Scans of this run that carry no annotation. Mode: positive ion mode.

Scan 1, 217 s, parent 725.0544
m/z: 374.1450,375.1514,406.0397,521.9694,275.1267,261.9641,311.0361,564.1445,395.8615,450.0435,520.9014,526.7228,684.7286,463.7931,439.7585,540.8669,631.9616,144.0110
height: 1.000,0.326,0.175,0.172,0.158,0.151,0.151,0.151,0.137,0.124,0.124,0.120,0.120,0.113,0.110,0.107,0.107,0.103

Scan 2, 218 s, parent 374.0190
m/z: 174.7920,249.0300,195.0145,252.0069,211.0658,332.2173,294.9659,249.0928,213.0488,299.1027,252.0390,197.0515,210.1127,277.8652
height: 1.000,0.902,0.823,0.745,0.726,0.667,0.588,0.569,0.549,0.529,0.412,0.275,0.196,0.098

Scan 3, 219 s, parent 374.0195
m/z: 213.0949,283.0933,191.1097,371.2074,210.0694,238.0909,170.9948,183.1089,318.8630,253.0917,268.0747,279.2288,367.3370,263.9910,218.0947,352.1587,306.0647,279.0558
height: 1.000,0.983,0.733,0.717,0.700,0.700,0.684,0.633,0.633,0.617,0.617,0.617,0.617,0.600,0.533,0.517,0.500,0.450

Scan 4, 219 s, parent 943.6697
m/z: 374.1454,181.9848,181.9177,238.2721,459.1176,855.0299,230.8561,471.1385,515.8171,854.7622,318.2840,375.1465,478.8719,737.5989,635.7346,633.0978,623.0373,394.1408
height: 1.000,0.483,0.467,0.367,0.367,0.350,0.333,0.317,0.317,0.300,0.292,0.292,0.283,0.283,0.267,0.242,0.233,0.225

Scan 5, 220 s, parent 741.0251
m/z: 390.1200,374.1457,392.1154,391.1233,319.2541,341.2195,241.9204,390.1609,551.0231,395.1993,397.0345,409.0571,352.1682,189.9257,490.1488,525.3624,546.0355,597.9977
height: 1.000,0.882,0.348,0.310,0.267,0.241,0.235,0.235,0.225,0.219,0.219,0.214,0.198,0.193,0.193,0.193,0.193,0.193

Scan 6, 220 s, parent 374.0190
m/z: 291.3607,344.2485,158.9288,220.0509,219.0898,295.2020,115.0340,369.3197,127.8876,331.2206,251.1326,175.1449,348.9654,249.9701,334.1793,218.1008,341.1095
height: 1.000,0.963,0.907,0.852,0.815,0.796,0.741,0.704,0.648,0.630,0.611,0.574,0.556,0.500,0.463,0.352,0.185

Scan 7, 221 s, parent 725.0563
m/z: 374.1479,375.1500,376.1497
height: 1.000,0.318,0.116

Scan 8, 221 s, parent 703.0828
m/z: 352.1666,353.1627,217.0985,374.1551,189.1066,125.9303,199.0711,235.1016,354.1665,432.7997,375.1409,160.0788,644.0724,569.0814,426.1427,639.3030,218.0920,364.3071
height: 1.000,0.416,0.374,0.336,0.266,0.262,0.238,0.234,0.220,0.220,0.210,0.196,0.196,0.182,0.178,0.178,0.168,0.164

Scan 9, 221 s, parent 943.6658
m/z: 374.1451,304.2813,479.0123,403.1136,638.9659,158.9640,375.0754,227.7821,620.0755,712.8913,390.1014,599.0012,503.1760,375.1484,821.0502,432.1203,722.2800,709.8496
height: 1.000,0.514,0.438,0.419,0.409,0.390,0.390,0.381,0.362,0.352,0.333,0.333,0.324,0.314,0.314,0.295,0.286,0.267

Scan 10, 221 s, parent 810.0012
m/z: 374.1456,460.1103,277.0813,585.8058,268.2998,608.0220,618.1689,453.0592,396.1311,550.7153,543.8476,578.7460,647.7194,513.8712,547.8466,554.0598,575.9866,799.0889
height: 1.000,0.377,0.361,0.328,0.320,0.320,0.312,0.295,0.271,0.262,0.254,0.254,0.254,0.246,0.246,0.205,0.205,0.197

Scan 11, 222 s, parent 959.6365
m/z: 374.1457,810.4382,247.1025,242.9062,787.9384,618.9070,662.7078,654.3471,261.1148,469.9261,712.1057,233.0420,920.6514,913.8159,957.9682,851.7289,825.7341,458.7882
height: 1.000,0.396,0.387,0.377,0.377,0.358,0.349,0.340,0.321,0.321,0.321,0.311,0.283,0.274,0.255,0.245,0.236,0.217

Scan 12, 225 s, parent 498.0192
m/z: 226.0874,155.0175,275.1239,405.2347,227.1008,246.0825,112.0754,465.1451,139.0204,275.0809,280.1246,325.1206,453.7844,177.0520,266.9977,316.9296,353.3972,291.1165
height: 1.000,0.519,0.394,0.274,0.236,0.236,0.212,0.212,0.207,0.207,0.197,0.197,0.192,0.183,0.178,0.178,0.173,0.168

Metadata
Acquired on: maXis
Study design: Spectral library of NIH Natural Product Library compounds, each acquired as a single pure compound at 10 µM in methanol by LC-MS/MS. There is no biological comparison; the runs serve as reference spectra.
Run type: standard
Method: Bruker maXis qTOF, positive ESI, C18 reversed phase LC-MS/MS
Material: natural product library compound MLS000697746
Data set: NIH Natural Products Library
